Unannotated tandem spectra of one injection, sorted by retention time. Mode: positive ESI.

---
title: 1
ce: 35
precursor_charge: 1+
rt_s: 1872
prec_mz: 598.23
peaks:
- [317.92, 315]
- [320.24, 383]
- [339.23, 277]
- [431.59, 319]
- [436.14, 461]
- [446.12, 432]
- [453.15, 999]
- [465.54, 279]
- [469.69, 323]
- [483.35, 301]
- [489.77, 480]
- [531.59, 611]
- [553.28, 354]
- [580.09, 359]

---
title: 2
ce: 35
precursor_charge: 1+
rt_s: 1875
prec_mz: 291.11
peaks:
- [128.86, 999]

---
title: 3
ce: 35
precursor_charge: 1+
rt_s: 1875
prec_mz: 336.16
peaks:
- [128.89, 45]
- [290.98, 999]

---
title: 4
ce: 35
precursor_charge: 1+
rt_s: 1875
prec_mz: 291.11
peaks:
- [128.93, 999]
- [129.97, 959]
- [264.18, 35]
- [274.07, 55]

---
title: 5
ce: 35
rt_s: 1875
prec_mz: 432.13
peaks:
- [149.01, 60]
- [270.00, 999]
- [414.05, 66]

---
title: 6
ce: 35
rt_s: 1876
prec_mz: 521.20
peaks:
- [240.29, 193]
- [297.22, 136]
- [309.35, 275]
- [311.18, 283]
- [319.02, 160]
- [323.01, 225]
- [341.23, 146]
- [426.16, 170]
- [432.24, 178]
- [458.41, 238]
- [483.32, 270]
- [485.24, 473]
- [487.22, 198]
- [502.92, 999]

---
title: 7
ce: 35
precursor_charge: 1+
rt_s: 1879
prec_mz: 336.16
peaks:
- [128.97, 67]
- [290.98, 999]

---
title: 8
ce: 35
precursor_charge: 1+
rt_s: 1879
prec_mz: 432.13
peaks:
- [149.00, 52]
- [270.03, 999]
- [414.10, 50]

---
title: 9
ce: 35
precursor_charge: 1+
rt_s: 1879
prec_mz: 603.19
peaks:
- [313.09, 999]
- [341.24, 46]
- [520.99, 31]
- [585.26, 46]

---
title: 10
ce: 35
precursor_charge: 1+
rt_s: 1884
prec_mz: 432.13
peaks:
- [148.96, 62]
- [270.03, 999]
- [414.19, 69]

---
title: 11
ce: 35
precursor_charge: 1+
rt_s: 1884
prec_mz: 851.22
peaks:
- [393.21, 407]
- [407.14, 248]
- [409.18, 316]
- [411.05, 241]
- [426.97, 349]
- [501.24, 364]
- [519.18, 261]
- [561.06, 933]
- [563.03, 375]
- [579.03, 999]
- [681.08, 549]
- [697.21, 471]
- [699.14, 498]
- [715.26, 371]

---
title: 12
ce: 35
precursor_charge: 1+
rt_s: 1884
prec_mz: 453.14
peaks:
- [138.92, 60]
- [150.99, 42]
- [165.04, 42]
- [273.08, 56]
- [282.97, 84]
- [291.02, 999]
- [301.14, 286]
- [315.16, 63]
- [333.25, 93]
- [378.81, 42]
- [407.25, 46]
- [417.22, 79]
- [424.51, 57]
- [435.19, 160]

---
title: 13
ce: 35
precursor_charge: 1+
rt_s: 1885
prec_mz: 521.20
peaks:
- [231.43, 204]
- [271.28, 223]
- [283.23, 238]
- [288.22, 233]
- [341.08, 999]
- [359.15, 372]
- [387.16, 471]
- [400.06, 251]
- [406.60, 292]
- [439.71, 233]
- [446.38, 209]
- [459.12, 511]
- [493.36, 223]
- [503.09, 985]

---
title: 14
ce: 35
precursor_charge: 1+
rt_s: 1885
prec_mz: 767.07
peaks:
- [231.13, 23]
- [259.08, 73]
- [277.02, 476]
- [288.95, 31]
- [302.99, 999]
- [320.96, 21]
- [385.15, 22]
- [428.93, 32]
- [465.06, 297]

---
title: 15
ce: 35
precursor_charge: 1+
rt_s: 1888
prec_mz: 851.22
peaks:
- [427.10, 254]
- [501.15, 224]
- [519.05, 235]
- [543.15, 219]
- [561.01, 638]
- [562.02, 217]
- [579.03, 999]
- [580.04, 414]
- [681.05, 278]
- [682.25, 246]
- [697.10, 284]
- [698.37, 264]
- [699.14, 250]
- [715.17, 223]

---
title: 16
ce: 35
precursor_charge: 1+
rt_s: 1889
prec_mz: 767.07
peaks:
- [259.04, 72]
- [276.99, 577]
- [303.03, 999]
- [320.75, 23]
- [428.91, 22]
- [464.98, 246]

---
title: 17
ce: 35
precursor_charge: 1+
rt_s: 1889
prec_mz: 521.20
peaks:
- [271.25, 348]
- [274.50, 200]
- [308.12, 216]
- [309.96, 279]
- [341.09, 999]
- [359.14, 779]
- [385.92, 405]
- [391.41, 357]
- [392.08, 371]
- [393.44, 285]
- [411.51, 349]
- [503.20, 650]
- [504.42, 173]
- [508.88, 169]

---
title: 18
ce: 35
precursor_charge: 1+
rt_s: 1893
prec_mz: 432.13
peaks:
- [149.00, 54]
- [252.74, 24]
- [270.07, 999]
- [271.12, 809]
- [414.15, 76]
- [415.12, 56]

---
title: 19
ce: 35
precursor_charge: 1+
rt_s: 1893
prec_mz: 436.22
peaks:
- [128.95, 271]
- [145.83, 39]
- [271.99, 82]
- [273.03, 103]
- [274.19, 139]
- [290.92, 999]
- [303.06, 128]
- [304.16, 263]
- [328.11, 48]
- [377.85, 35]
- [389.86, 47]
- [391.15, 405]
- [418.21, 91]
- [427.72, 33]

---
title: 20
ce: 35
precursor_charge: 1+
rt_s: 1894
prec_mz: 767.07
peaks:
- [231.07, 29]
- [259.12, 85]
- [275.07, 22]
- [276.07, 21]
- [277.01, 515]
- [289.22, 32]
- [303.06, 999]
- [320.99, 29]
- [385.20, 30]
- [465.03, 324]

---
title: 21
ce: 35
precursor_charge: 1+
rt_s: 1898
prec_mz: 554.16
peaks:
- [247.07, 25]
- [322.17, 78]
- [350.12, 371]
- [407.14, 29]
- [425.13, 999]
- [479.21, 136]
- [536.25, 49]

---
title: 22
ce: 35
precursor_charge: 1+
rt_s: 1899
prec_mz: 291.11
peaks:
- [123.00, 93]
- [128.89, 999]
- [138.92, 85]
- [150.92, 24]
- [165.04, 45]
- [200.30, 62]
- [272.26, 23]
- [273.18, 83]

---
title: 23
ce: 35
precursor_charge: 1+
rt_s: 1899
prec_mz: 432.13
peaks:
- [148.92, 57]
- [150.00, 27]
- [270.06, 999]
- [271.11, 754]
- [414.15, 83]
- [415.18, 48]

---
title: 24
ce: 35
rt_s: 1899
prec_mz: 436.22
peaks:
- [128.98, 266]
- [145.98, 119]
- [255.96, 92]
- [271.98, 73]
- [273.10, 121]
- [274.09, 285]
- [290.91, 999]
- [303.12, 216]
- [304.12, 282]
- [306.74, 90]
- [347.19, 102]
- [391.07, 443]
- [418.21, 177]
- [419.20, 74]

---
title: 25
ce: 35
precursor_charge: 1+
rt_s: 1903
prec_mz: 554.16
peaks:
- [247.08, 32]
- [322.20, 69]
- [350.19, 338]
- [407.17, 24]
- [425.12, 999]
- [479.18, 130]
- [536.16, 65]

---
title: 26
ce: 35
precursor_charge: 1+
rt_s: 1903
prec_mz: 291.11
peaks:
- [122.91, 167]
- [128.93, 999]
- [138.99, 179]
- [150.98, 49]
- [164.94, 74]
- [200.25, 68]
- [272.27, 39]
- [273.08, 99]

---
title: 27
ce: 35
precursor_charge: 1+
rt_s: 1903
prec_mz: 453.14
peaks:
- [139.03, 62]
- [180.87, 37]
- [273.18, 157]
- [283.15, 81]
- [291.11, 999]
- [301.10, 298]
- [305.00, 62]
- [333.23, 37]
- [399.33, 52]
- [409.01, 40]
- [417.11, 108]
- [420.75, 41]
- [435.17, 264]
- [444.34, 68]

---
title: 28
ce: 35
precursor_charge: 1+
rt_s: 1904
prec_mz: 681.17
peaks:
- [271.11, 175]
- [475.21, 22]
- [519.14, 999]

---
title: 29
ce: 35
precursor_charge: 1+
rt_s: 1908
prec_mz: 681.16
peaks:
- [271.03, 195]
- [433.23, 31]
- [475.20, 22]
- [519.11, 999]

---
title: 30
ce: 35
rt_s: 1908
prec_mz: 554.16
peaks:
- [247.07, 26]
- [322.16, 78]
- [350.17, 327]
- [407.18, 39]
- [425.14, 999]
- [479.25, 136]
- [536.19, 64]

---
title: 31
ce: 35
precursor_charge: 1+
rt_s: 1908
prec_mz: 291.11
peaks:
- [122.94, 105]
- [128.89, 999]
- [138.91, 97]
- [151.01, 42]
- [165.01, 55]
- [200.24, 54]
- [200.95, 22]
- [272.03, 31]
- [273.11, 67]

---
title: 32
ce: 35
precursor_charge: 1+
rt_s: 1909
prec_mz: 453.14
peaks:
- [165.00, 111]
- [205.10, 60]
- [273.17, 70]
- [283.04, 60]
- [291.15, 999]
- [300.97, 265]
- [356.79, 56]
- [399.01, 58]
- [407.12, 104]
- [409.32, 57]
- [417.18, 94]
- [435.25, 276]
- [447.39, 99]
- [453.08, 67]

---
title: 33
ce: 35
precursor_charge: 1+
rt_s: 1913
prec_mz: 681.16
peaks:
- [271.09, 209]
- [433.18, 36]
- [519.12, 999]

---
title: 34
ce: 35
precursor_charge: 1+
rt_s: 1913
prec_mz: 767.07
peaks:
- [259.07, 64]
- [276.96, 549]
- [288.96, 35]
- [303.04, 999]
- [321.14, 28]
- [385.22, 22]
- [429.02, 32]
- [465.05, 308]

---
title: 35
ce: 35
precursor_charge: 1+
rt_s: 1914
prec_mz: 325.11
peaks:
- [144.98, 26]
- [162.84, 42]
- [212.11, 36]
- [258.98, 32]
- [268.13, 999]
- [269.23, 204]
- [270.97, 60]
- [288.81, 265]
- [307.05, 43]

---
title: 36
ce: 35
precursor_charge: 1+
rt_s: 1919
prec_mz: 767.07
peaks:
- [231.12, 27]
- [257.14, 21]
- [259.06, 45]
- [276.10, 27]
- [277.09, 439]
- [289.09, 27]
- [303.02, 999]
- [321.06, 38]
- [429.02, 32]
- [447.06, 22]
- [465.02, 240]

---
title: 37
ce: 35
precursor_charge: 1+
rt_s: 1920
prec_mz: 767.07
peaks:
- [230.95, 21]
- [259.10, 63]
- [276.11, 22]
- [277.12, 490]
- [278.03, 89]
- [289.13, 38]
- [303.05, 999]
- [304.14, 260]
- [428.87, 24]
- [446.90, 22]
- [465.02, 235]
- [466.04, 99]

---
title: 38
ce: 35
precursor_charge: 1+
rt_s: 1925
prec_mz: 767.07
peaks:
- [258.98, 53]
- [275.02, 22]
- [277.01, 487]
- [289.04, 23]
- [303.04, 999]
- [321.05, 32]
- [428.89, 28]
- [465.09, 220]

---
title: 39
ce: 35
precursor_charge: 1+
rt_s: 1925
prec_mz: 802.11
peaks:
- [259.05, 110]
- [277.03, 999]
- [278.05, 133]
- [303.03, 474]
- [304.11, 107]
- [320.94, 202]
- [447.01, 76]
- [464.96, 336]
- [466.00, 67]
- [483.08, 155]
- [766.80, 375]
- [767.88, 131]
- [784.24, 77]
- [784.99, 210]

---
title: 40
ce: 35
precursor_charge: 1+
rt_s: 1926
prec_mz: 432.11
peaks:
- [142.89, 53]
- [170.99, 23]
- [188.92, 999]
- [270.03, 75]
- [303.11, 130]
- [357.10, 51]
- [396.14, 26]
- [414.13, 197]

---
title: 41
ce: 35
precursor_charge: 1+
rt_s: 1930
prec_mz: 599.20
peaks:
- [267.05, 52]
- [285.09, 217]
- [291.07, 57]
- [301.09, 48]
- [333.20, 67]
- [357.05, 54]
- [401.10, 69]
- [411.11, 300]
- [419.11, 241]
- [429.15, 270]
- [437.12, 550]
- [447.18, 999]
- [452.97, 175]
- [580.97, 157]

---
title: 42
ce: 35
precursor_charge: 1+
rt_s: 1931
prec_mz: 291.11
peaks:
- [122.98, 85]
- [129.00, 999]
- [138.89, 76]
- [150.97, 24]
- [165.05, 25]
- [200.30, 82]
- [272.10, 21]
- [273.01, 103]

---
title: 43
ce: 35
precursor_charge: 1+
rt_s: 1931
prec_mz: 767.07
peaks:
- [231.05, 21]
- [259.05, 50]
- [275.08, 23]
- [276.26, 32]
- [277.04, 545]
- [278.04, 85]
- [289.06, 22]
- [303.02, 999]
- [304.07, 283]
- [321.01, 34]
- [428.83, 25]
- [447.05, 26]
- [464.97, 260]
- [466.10, 103]

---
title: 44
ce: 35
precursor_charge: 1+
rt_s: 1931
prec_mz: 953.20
peaks:
- [286.90, 114]
- [409.14, 408]
- [427.10, 170]
- [453.11, 124]
- [513.09, 122]
- [517.26, 592]
- [535.14, 137]
- [539.00, 166]
- [665.06, 999]
- [675.11, 167]
- [677.10, 205]
- [783.26, 603]
- [785.07, 145]
- [801.10, 450]

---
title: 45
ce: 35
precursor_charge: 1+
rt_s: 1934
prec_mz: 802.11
peaks:
- [231.08, 26]
- [259.13, 114]
- [277.09, 999]
- [303.10, 611]
- [320.09, 28]
- [321.00, 151]
- [429.07, 36]
- [447.10, 68]
- [465.07, 450]
- [482.02, 48]
- [483.12, 94]
- [766.81, 642]
- [783.87, 91]
- [784.86, 389]

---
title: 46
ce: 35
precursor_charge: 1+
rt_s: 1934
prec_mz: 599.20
peaks:
- [267.11, 113]
- [285.11, 180]
- [357.01, 99]
- [393.12, 90]
- [400.98, 89]
- [411.12, 325]
- [419.21, 237]
- [429.19, 330]
- [437.04, 545]
- [447.07, 999]
- [453.21, 173]
- [461.11, 79]
- [563.12, 95]
- [581.12, 215]

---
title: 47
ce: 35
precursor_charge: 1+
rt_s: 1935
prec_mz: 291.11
peaks:
- [123.00, 79]
- [128.89, 999]
- [138.92, 59]
- [164.99, 22]
- [200.28, 101]
- [272.05, 33]
- [273.05, 133]

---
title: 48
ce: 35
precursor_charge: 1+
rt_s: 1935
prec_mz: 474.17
peaks:
- [327.19, 999]
- [345.15, 266]
- [456.14, 165]

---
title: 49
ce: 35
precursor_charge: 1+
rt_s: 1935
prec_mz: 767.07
peaks:
- [231.16, 21]
- [259.08, 54]
- [277.01, 464]
- [278.07, 128]
- [289.14, 34]
- [303.02, 999]
- [304.12, 312]
- [429.14, 21]
- [447.10, 25]
- [464.99, 225]
- [466.03, 93]

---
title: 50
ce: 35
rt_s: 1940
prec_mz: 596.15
peaks:
- [271.07, 268]
- [272.14, 98]
- [299.23, 53]
- [303.16, 53]
- [311.12, 249]
- [329.14, 376]
- [433.13, 408]
- [434.23, 165]
- [449.16, 486]
- [458.19, 999]
- [467.15, 310]
- [503.23, 61]
- [521.29, 167]
- [578.23, 230]

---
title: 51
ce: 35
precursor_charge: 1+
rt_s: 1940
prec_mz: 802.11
peaks:
- [259.13, 82]
- [277.08, 999]
- [285.00, 22]
- [303.03, 617]
- [321.01, 174]
- [429.09, 33]
- [447.08, 80]
- [465.16, 379]
- [482.27, 43]
- [483.09, 124]
- [766.80, 669]
- [784.15, 103]
- [784.93, 277]

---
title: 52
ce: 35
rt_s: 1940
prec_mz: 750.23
peaks:
- [289.08, 35]
- [327.13, 285]
- [456.12, 999]
- [489.13, 41]
- [570.24, 31]
- [588.14, 74]
- [600.18, 46]
- [618.12, 932]
- [621.16, 49]
- [732.24, 41]

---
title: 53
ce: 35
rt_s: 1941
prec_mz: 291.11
peaks:
- [122.98, 46]
- [128.92, 999]
- [138.95, 37]
- [164.90, 31]
- [200.29, 69]
- [201.02, 21]
- [245.07, 20]
- [262.99, 36]
- [272.34, 44]
- [273.17, 106]
- [281.50, 21]

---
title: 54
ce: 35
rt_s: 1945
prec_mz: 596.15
peaks:
- [271.00, 72]
- [272.03, 48]
- [303.15, 37]
- [311.12, 116]
- [329.08, 490]
- [433.21, 70]
- [434.12, 94]
- [440.22, 45]
- [449.15, 263]
- [458.09, 999]
- [467.12, 222]
- [503.19, 33]
- [521.28, 114]
- [578.10, 112]

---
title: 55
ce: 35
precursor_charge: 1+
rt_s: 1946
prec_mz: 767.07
peaks:
- [257.01, 21]
- [259.14, 61]
- [276.98, 501]
- [289.10, 39]
- [303.05, 999]
- [320.88, 38]
- [428.99, 22]
- [465.08, 230]

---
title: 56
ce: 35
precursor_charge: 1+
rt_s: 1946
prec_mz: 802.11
peaks:
- [259.05, 89]
- [277.04, 999]
- [285.02, 24]
- [303.04, 532]
- [320.99, 214]
- [447.07, 81]
- [465.07, 372]
- [482.08, 37]
- [483.11, 151]
- [766.75, 570]
- [784.14, 120]
- [784.96, 322]

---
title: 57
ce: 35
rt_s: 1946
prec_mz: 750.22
peaks:
- [288.99, 45]
- [327.05, 246]
- [456.12, 999]
- [489.10, 55]
- [570.11, 22]
- [588.21, 109]
- [600.16, 28]
- [618.11, 860]
- [621.17, 31]

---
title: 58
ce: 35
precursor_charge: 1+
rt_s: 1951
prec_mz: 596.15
peaks:
- [271.10, 65]
- [272.18, 23]
- [299.07, 32]
- [303.16, 31]
- [311.10, 125]
- [329.15, 434]
- [433.09, 93]
- [434.20, 36]
- [449.11, 327]
- [458.13, 999]
- [467.05, 192]
- [503.27, 47]
- [521.17, 128]
- [578.24, 138]

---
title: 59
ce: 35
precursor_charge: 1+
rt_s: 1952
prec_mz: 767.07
peaks:
- [259.03, 53]
- [277.01, 450]
- [289.02, 33]
- [303.03, 999]
- [320.85, 25]
- [428.94, 24]
- [447.12, 24]
- [465.04, 226]

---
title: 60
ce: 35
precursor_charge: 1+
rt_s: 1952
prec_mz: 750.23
peaks:
- [289.13, 28]
- [327.11, 269]
- [436.88, 23]
- [456.18, 999]
- [489.03, 47]
- [570.24, 23]
- [588.08, 73]
- [600.13, 35]
- [618.14, 951]
- [621.19, 53]

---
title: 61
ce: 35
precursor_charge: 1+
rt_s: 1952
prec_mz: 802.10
peaks:
- [258.97, 127]
- [277.01, 999]
- [278.12, 148]
- [303.12, 542]
- [320.94, 205]
- [447.02, 102]
- [465.07, 422]
- [466.01, 89]
- [483.02, 227]
- [766.78, 368]
- [767.83, 194]
- [783.98, 82]
- [784.94, 301]
- [785.89, 108]

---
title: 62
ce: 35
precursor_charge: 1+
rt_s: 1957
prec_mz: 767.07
peaks:
- [259.05, 60]
- [277.00, 518]
- [289.16, 31]
- [303.03, 999]
- [320.84, 24]
- [385.14, 21]
- [429.02, 23]
- [447.05, 30]
- [465.04, 273]

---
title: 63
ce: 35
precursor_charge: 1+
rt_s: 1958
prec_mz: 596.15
peaks:
- [311.03, 61]
- [312.05, 83]
- [329.09, 337]
- [330.14, 341]
- [441.21, 43]
- [449.11, 124]
- [450.14, 313]
- [458.14, 474]
- [459.07, 999]
- [467.04, 86]
- [468.10, 198]
- [504.23, 48]
- [522.28, 138]
- [579.13, 169]

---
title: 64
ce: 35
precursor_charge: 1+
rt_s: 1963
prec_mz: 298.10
peaks:
- [135.94, 999]
- [144.96, 21]
- [162.91, 74]
- [253.03, 49]

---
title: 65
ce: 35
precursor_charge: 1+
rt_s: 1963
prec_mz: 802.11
peaks:
- [259.03, 111]
- [277.04, 999]
- [278.10, 146]
- [303.05, 475]
- [304.08, 105]
- [321.08, 145]
- [464.93, 320]
- [466.04, 75]
- [483.17, 184]
- [766.88, 343]
- [767.86, 143]
- [784.60, 207]
- [785.25, 113]
- [786.16, 79]

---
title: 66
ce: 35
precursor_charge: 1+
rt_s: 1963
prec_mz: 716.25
peaks:
- [257.88, 24]
- [276.08, 51]
- [293.12, 388]
- [347.20, 47]
- [403.13, 93]
- [422.15, 999]
- [536.15, 33]
- [548.00, 22]
- [554.02, 76]
- [566.23, 31]
- [584.15, 508]
- [587.19, 99]
- [698.28, 31]

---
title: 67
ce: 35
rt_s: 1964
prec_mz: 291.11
peaks:
- [128.99, 999]
- [200.34, 87]
- [245.09, 41]
- [255.19, 28]
- [263.14, 32]
- [273.14, 231]

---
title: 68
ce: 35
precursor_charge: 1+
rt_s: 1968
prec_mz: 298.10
peaks:
- [135.91, 999]
- [144.93, 21]
- [163.01, 58]
- [253.07, 27]

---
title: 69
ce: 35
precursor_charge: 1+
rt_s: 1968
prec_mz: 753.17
peaks:
- [247.06, 267]
- [270.99, 227]
- [289.08, 483]
- [325.09, 109]
- [447.12, 203]
- [458.16, 72]
- [459.27, 59]
- [465.09, 999]
- [477.16, 82]
- [583.05, 251]
- [585.21, 162]
- [601.10, 757]
- [620.44, 61]
- [627.04, 101]

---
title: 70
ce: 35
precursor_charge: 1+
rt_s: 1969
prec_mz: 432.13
peaks:
- [148.99, 64]
- [270.13, 999]
- [414.18, 52]

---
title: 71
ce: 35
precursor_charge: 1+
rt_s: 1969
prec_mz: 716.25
peaks:
- [257.79, 31]
- [276.01, 22]
- [293.15, 444]
- [347.16, 27]
- [403.09, 66]
- [422.13, 999]
- [500.32, 24]
- [536.35, 31]
- [554.11, 75]
- [566.25, 32]
- [584.12, 451]
- [587.25, 140]
- [698.04, 35]

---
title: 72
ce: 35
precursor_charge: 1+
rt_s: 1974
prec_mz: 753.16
peaks:
- [247.03, 300]
- [271.11, 235]
- [289.09, 392]
- [325.07, 104]
- [429.25, 68]
- [447.16, 217]
- [465.19, 999]
- [474.95, 90]
- [477.19, 87]
- [583.07, 196]
- [585.20, 170]
- [601.12, 814]
- [609.16, 57]
- [627.03, 106]

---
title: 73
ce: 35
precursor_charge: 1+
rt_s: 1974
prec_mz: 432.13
peaks:
- [149.00, 63]
- [252.88, 22]
- [270.04, 999]
- [414.11, 56]

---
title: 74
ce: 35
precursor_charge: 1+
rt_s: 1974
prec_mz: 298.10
peaks:
- [135.89, 999]
- [144.91, 23]
- [162.91, 60]
- [253.02, 57]

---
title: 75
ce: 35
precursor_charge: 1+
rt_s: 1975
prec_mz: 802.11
peaks:
- [259.04, 99]
- [277.03, 999]
- [303.09, 595]
- [320.95, 180]
- [429.07, 34]
- [446.95, 106]
- [465.12, 408]
- [483.07, 115]
- [766.29, 52]
- [766.98, 688]
- [784.21, 197]
- [784.94, 275]

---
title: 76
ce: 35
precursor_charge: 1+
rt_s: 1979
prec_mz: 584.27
peaks:
- [189.03, 118]
- [207.00, 300]
- [219.09, 29]
- [255.18, 38]
- [285.16, 48]
- [287.13, 190]
- [299.18, 35]
- [311.18, 52]
- [313.10, 297]
- [331.05, 999]
- [343.17, 117]

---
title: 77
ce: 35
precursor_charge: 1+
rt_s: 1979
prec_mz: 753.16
peaks:
- [247.15, 226]
- [271.10, 236]
- [289.05, 375]
- [325.08, 115]
- [429.13, 60]
- [447.14, 262]
- [459.12, 57]
- [465.16, 999]
- [475.04, 61]
- [583.09, 211]
- [585.24, 167]
- [601.04, 747]
- [609.17, 59]
- [627.09, 102]

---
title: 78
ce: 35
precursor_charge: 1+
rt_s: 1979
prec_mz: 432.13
peaks:
- [148.92, 67]
- [252.89, 20]
- [270.04, 999]
- [414.11, 50]

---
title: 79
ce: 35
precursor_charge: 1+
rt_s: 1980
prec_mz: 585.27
peaks:
- [189.06, 133]
- [207.03, 309]
- [208.11, 40]
- [219.06, 27]
- [285.21, 50]
- [287.12, 157]
- [288.12, 27]
- [299.25, 43]
- [311.15, 51]
- [313.11, 305]
- [314.12, 73]
- [331.05, 999]
- [332.17, 195]
- [343.14, 90]

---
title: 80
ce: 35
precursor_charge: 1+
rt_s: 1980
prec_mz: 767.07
peaks:
- [259.05, 75]
- [277.04, 509]
- [289.08, 38]
- [303.02, 999]
- [428.85, 21]
- [465.10, 261]

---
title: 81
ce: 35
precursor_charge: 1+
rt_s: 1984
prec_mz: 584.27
peaks:
- [174.85, 23]
- [189.06, 133]
- [207.01, 304]
- [219.05, 29]
- [255.11, 26]
- [281.13, 20]
- [285.18, 58]
- [287.11, 166]
- [299.10, 42]
- [311.10, 52]
- [313.19, 347]
- [331.06, 999]
- [343.17, 105]

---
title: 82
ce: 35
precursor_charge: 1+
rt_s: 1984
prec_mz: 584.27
peaks:
- [189.02, 140]
- [207.02, 338]
- [208.11, 35]
- [219.05, 27]
- [285.12, 52]
- [287.11, 139]
- [288.15, 35]
- [299.09, 38]
- [311.13, 37]
- [313.13, 305]
- [314.18, 62]
- [331.04, 999]
- [332.07, 188]
- [343.16, 94]

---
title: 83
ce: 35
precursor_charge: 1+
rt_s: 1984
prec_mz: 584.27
peaks:
- [188.96, 146]
- [190.03, 85]
- [207.02, 378]
- [208.10, 223]
- [209.17, 74]
- [287.11, 168]
- [288.12, 137]
- [289.18, 103]
- [313.15, 229]
- [314.18, 284]
- [315.25, 180]
- [331.05, 679]
- [332.11, 999]
- [333.09, 675]

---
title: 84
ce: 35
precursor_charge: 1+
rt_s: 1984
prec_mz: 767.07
peaks:
- [231.07, 26]
- [259.13, 77]
- [277.06, 473]
- [289.10, 34]
- [303.02, 999]
- [428.95, 30]
- [446.93, 24]
- [464.95, 248]

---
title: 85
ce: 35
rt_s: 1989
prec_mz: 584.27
peaks:
- [189.11, 126]
- [207.08, 329]
- [219.07, 34]
- [255.18, 29]
- [281.22, 20]
- [285.11, 45]
- [287.15, 183]
- [299.23, 42]
- [311.23, 43]
- [313.11, 309]
- [331.06, 999]
- [343.09, 110]

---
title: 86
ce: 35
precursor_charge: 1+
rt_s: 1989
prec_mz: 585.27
peaks:
- [189.04, 132]
- [207.04, 314]
- [208.12, 29]
- [219.07, 30]
- [285.16, 36]
- [287.14, 149]
- [288.18, 34]
- [299.19, 52]
- [311.08, 39]
- [313.15, 241]
- [314.14, 46]
- [331.05, 999]
- [332.13, 171]
- [343.15, 94]

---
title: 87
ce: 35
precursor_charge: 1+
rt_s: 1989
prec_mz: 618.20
peaks:
- [327.16, 317]
- [381.19, 23]
- [456.13, 999]
- [489.04, 40]
- [600.21, 32]

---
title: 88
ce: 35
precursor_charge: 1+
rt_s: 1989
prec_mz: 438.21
peaks:
- [285.20, 35]
- [329.20, 88]
- [341.16, 60]
- [359.11, 999]

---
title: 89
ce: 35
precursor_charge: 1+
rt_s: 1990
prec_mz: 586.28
peaks:
- [189.00, 192]
- [190.08, 133]
- [207.01, 378]
- [208.09, 284]
- [209.05, 87]
- [287.10, 206]
- [288.20, 190]
- [313.16, 247]
- [314.14, 369]
- [315.15, 259]
- [331.06, 725]
- [332.10, 999]
- [333.14, 710]
- [344.24, 113]

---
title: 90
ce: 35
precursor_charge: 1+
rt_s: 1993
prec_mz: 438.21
peaks:
- [285.19, 32]
- [329.21, 83]
- [341.20, 65]
- [359.15, 999]

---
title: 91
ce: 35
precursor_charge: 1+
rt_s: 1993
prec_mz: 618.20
peaks:
- [327.03, 297]
- [381.09, 25]
- [456.18, 999]
- [489.08, 27]
- [600.31, 44]

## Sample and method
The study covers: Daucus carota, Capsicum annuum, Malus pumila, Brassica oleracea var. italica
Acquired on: LTQ-FT (Thermo Fisher Scientific)
Sample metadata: organism: Fragaria x ananassa; tissue: fruit; isolate: KDRI2022_SE62_KP015
Title: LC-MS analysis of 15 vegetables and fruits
